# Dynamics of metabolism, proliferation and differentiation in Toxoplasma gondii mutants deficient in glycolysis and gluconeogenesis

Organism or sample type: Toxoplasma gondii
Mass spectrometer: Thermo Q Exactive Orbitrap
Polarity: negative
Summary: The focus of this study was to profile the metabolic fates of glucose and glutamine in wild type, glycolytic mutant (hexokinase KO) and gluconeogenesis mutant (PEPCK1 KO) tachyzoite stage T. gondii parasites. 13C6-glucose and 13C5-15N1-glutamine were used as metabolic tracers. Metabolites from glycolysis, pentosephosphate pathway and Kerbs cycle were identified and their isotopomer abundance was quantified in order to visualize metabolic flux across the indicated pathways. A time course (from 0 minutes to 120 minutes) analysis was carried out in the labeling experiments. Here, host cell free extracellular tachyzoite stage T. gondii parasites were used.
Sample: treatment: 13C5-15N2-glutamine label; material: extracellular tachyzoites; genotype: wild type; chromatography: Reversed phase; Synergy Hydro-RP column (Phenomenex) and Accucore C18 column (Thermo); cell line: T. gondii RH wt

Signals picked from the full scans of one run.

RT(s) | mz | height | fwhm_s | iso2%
664 | 131.070 | 1.3e5 | 8 | -
666 | 376.134 | 3.8e4 | 4 | -
667 | 243.124 | 4.0e4 | 11 | -
667 | 190.050 | 9.4e4 | 7 | -
667 | 453.125 | 3.7e4 | 11 | -
668 | 451.128 | 1.3e5 | 11 | -
671 | 300.088 | 7.7e4 | 4 | -
671 | 301.091 | 3.8e4 | 5 | -
671 | 137.023 | 1.7e5 | 28 | -
671 | 131.070 | 1.2e5 | 4 | -
674 | 360.240 | 1.3e5 | 7 | -
675 | 158.071 | 2.8e5 | 50 | -
675 | 600.143 | 3.7e4 | 4 | -
676 | 929.374 | 4.5e4 | 3 | -
677 | 131.070 | 1.3e5 | 7 | -
677 | 417.131 | 1.2e5 | 7 | -
678 | 461.157 | 6.4e4 | 10 | -
680 | 138.019 | 1.1e5 | 53 | -
680 | 303.218 | 4.8e4 | 5 | -
681 | 230.986 | 4.0e4 | 22 | -
682 | 394.237 | 3.7e4 | 5 | 27
686 | 129.018 | 1.1e5 | 282 | -
686 | 543.197 | 4.5e4 | 5 | -
687 | 521.140 | 4.9e4 | 4 | -
687 | 145.086 | 1.3e5 | 15 | -
689 | 369.228 | 6.9e4 | 5 | -
689 | 131.070 | 1.3e5 | 10 | -
690 | 137.023 | 1.5e5 | 7 | -
691 | 126.904 | 2.3e5 | 86 | -
691 | 103.039 | 7.2e4 | 319 | -
691 | 590.206 | 1.0e5 | 6 | -
692 | 202.116 | 3.4e4 | 7 | -
692 | 116.927 | 1.8e5 | 52 | -
692 | 131.070 | 1.3e5 | 2 | -
692 | 477.215 | 9.8e4 | 5 | -
692 | 603.122 | 6.0e4 | 6 | -
692 | 375.258 | 5.8e4 | 7 | -
692 | 569.145 | 5.1e4 | 6 | -
692 | 571.141 | 3.9e4 | 5 | -
692 | 298.131 | 3.7e4 | 64 | -
